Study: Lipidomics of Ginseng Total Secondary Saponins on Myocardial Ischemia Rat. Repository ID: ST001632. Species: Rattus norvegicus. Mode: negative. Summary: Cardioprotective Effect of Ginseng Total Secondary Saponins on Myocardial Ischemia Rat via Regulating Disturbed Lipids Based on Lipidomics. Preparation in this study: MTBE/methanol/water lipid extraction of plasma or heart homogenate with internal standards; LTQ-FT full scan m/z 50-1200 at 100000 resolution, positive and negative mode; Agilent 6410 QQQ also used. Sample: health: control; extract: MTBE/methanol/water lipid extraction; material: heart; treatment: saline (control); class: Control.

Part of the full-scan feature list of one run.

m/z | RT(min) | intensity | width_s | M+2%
855.583 | 11.84 | 8.7e3 | 6 | -
966.549 | 11.84 | 5.4e3 | 5 | -
746.461 | 11.84 | 3.0e3 | 7 | -
901.546 | 11.84 | 2.3e3 | 4 | -
867.521 | 11.86 | 6.2e3 | 8 | -
795.498 | 11.86 | 6.2e3 | 3 | -
973.465 | 11.86 | 4.4e3 | 4 | -
805.409 | 11.86 | 3.5e3 | 5 | -
770.538 | 11.86 | 2.4e3 | 5 | -
719.442 | 11.86 | 1.9e3 | 4 | -
770.528 | 11.86 | 1.7e3 | 4 | -
740.456 | 11.86 | 1.7e3 | 12 | -
438.750 | 11.88 | 8.4e3 | 4 | -
823.493 | 11.88 | 5.7e3 | 7 | -
853.464 | 11.88 | 4.3e3 | 4 | -
832.570 | 11.88 | 3.1e3 | 8 | -
736.492 | 11.90 | 9.6e3 | 7 | -
907.534 | 11.90 | 7.0e3 | 5 | -
437.285 | 11.92 | 5.7e3 | 5 | -
814.538 | 11.92 | 4.4e3 | 7 | -
958.523 | 11.92 | 4.1e3 | 5 | -
875.483 | 11.92 | 2.0e3 | 4 | -
771.567 | 11.92 | 1.7e3 | 4 | -
1010.536 | 11.94 | 7.5e3 | 7 | -
820.511 | 11.94 | 5.9e3 | 5 | -
745.502 | 11.94 | 5.7e3 | 5 | -
600.389 | 11.94 | 5.6e3 | 5 | -
875.601 | 11.94 | 5.4e3 | 7 | -
891.550 | 11.94 | 5.2e3 | 7 | -
791.490 | 11.94 | 4.0e3 | 5 | -
842.521 | 11.94 | 3.4e3 | 17 | -
924.558 | 11.94 | 9.5e2 | 7 | -
742.499 | 11.95 | 8.5e3 | 12 | -
733.550 | 11.95 | 7.8e3 | 5 | -
925.505 | 11.95 | 6.9e3 | 4 | -
762.513 | 11.95 | 5.3e3 | 7 | -
1018.470 | 11.95 | 4.6e3 | 5 | -
904.573 | 11.95 | 3.8e3 | 5 | -
830.560 | 11.95 | 3.4e3 | 7 | -
874.846 | 11.95 | 1.1e3 | 4 | -
795.518 | 11.97 | 9.6e3 | 5 | -
856.570 | 11.97 | 5.5e3 | 11 | -
832.512 | 11.97 | 3.4e3 | 7 | -
815.542 | 11.97 | 2.0e3 | 5 | -
713.449 | 11.97 | 1.2e3 | 5 | -
922.482 | 11.99 | 1.0e4 | 4 | -
900.575 | 11.99 | 9.9e3 | 7 | -
841.499 | 11.99 | 4.3e3 | 10 | -
909.550 | 11.99 | 3.5e3 | 5 | -
927.537 | 11.99 | 2.5e3 | 6 | -
951.521 | 12.01 | 4.3e3 | 8 | -
441.766 | 12.01 | 4.0e3 | 4 | -
868.530 | 12.03 | 5.5e3 | 5 | -
667.442 | 12.03 | 4.3e3 | 6 | -
851.290 | 12.03 | 1.4e3 | 11 | -
790.539 | 12.04 | 9.6e3 | 6 | -
986.535 | 12.04 | 9.0e3 | 6 | -
934.521 | 12.04 | 7.7e3 | 5 | -
820.513 | 12.04 | 7.7e3 | 7 | -
850.825 | 12.04 | 3.3e3 | 7 | -
850.780 | 12.04 | 3.0e3 | 5 | -
850.894 | 12.04 | 2.9e3 | 12 | -
850.859 | 12.04 | 2.6e3 | 14 | -
850.259 | 12.04 | 2.5e3 | 12 | -
850.814 | 12.04 | 2.2e3 | 9 | -
850.911 | 12.04 | 2.2e3 | 9 | -
850.198 | 12.04 | 2.1e3 | 10 | -
894.587 | 12.04 | 2.0e3 | 11 | -
850.188 | 12.04 | 1.5e3 | 11 | -
850.170 | 12.04 | 1.5e3 | 8 | -
849.985 | 12.04 | 1.2e3 | 9 | -
867.550 | 12.06 | 9.9e3 | 5 | -
840.530 | 12.06 | 9.5e3 | 12 | -
854.571 | 12.06 | 5.5e3 | 5 | -
851.488 | 12.06 | 3.6e3 | 5 | -
850.772 | 12.06 | 2.9e3 | 12 | -
850.789 | 12.06 | 2.8e3 | 6 | -
850.946 | 12.06 | 2.7e3 | 5 | -
850.842 | 12.06 | 2.6e3 | 11 | -
850.919 | 12.06 | 2.5e3 | 4 | -
850.832 | 12.06 | 2.4e3 | 9 | -
851.695 | 12.06 | 2.3e3 | 11 | -
850.902 | 12.06 | 2.3e3 | 9 | -
850.868 | 12.06 | 2.3e3 | 11 | -
850.241 | 12.06 | 2.3e3 | 12 | -
850.220 | 12.06 | 2.2e3 | 12 | -
850.977 | 12.06 | 2.1e3 | 8 | -
851.114 | 12.06 | 2.0e3 | 9 | -
851.707 | 12.06 | 1.8e3 | 8 | -
852.401 | 12.06 | 1.5e3 | 7 | -
850.097 | 12.06 | 1.5e3 | 8 | -
849.794 | 12.06 | 1.5e3 | 6 | -
849.944 | 12.06 | 1.4e3 | 6 | -
748.491 | 12.08 | 4.4e3 | 4 | -
850.080 | 12.08 | 1.6e3 | 7 | -
849.956 | 12.08 | 1.5e3 | 7 | -
766.539 | 12.10 | 1.1e4 | 5 | -
816.531 | 12.10 | 8.2e3 | 4 | -
910.522 | 12.10 | 6.6e3 | 3 | -
962.536 | 12.10 | 6.3e3 | 3 | -
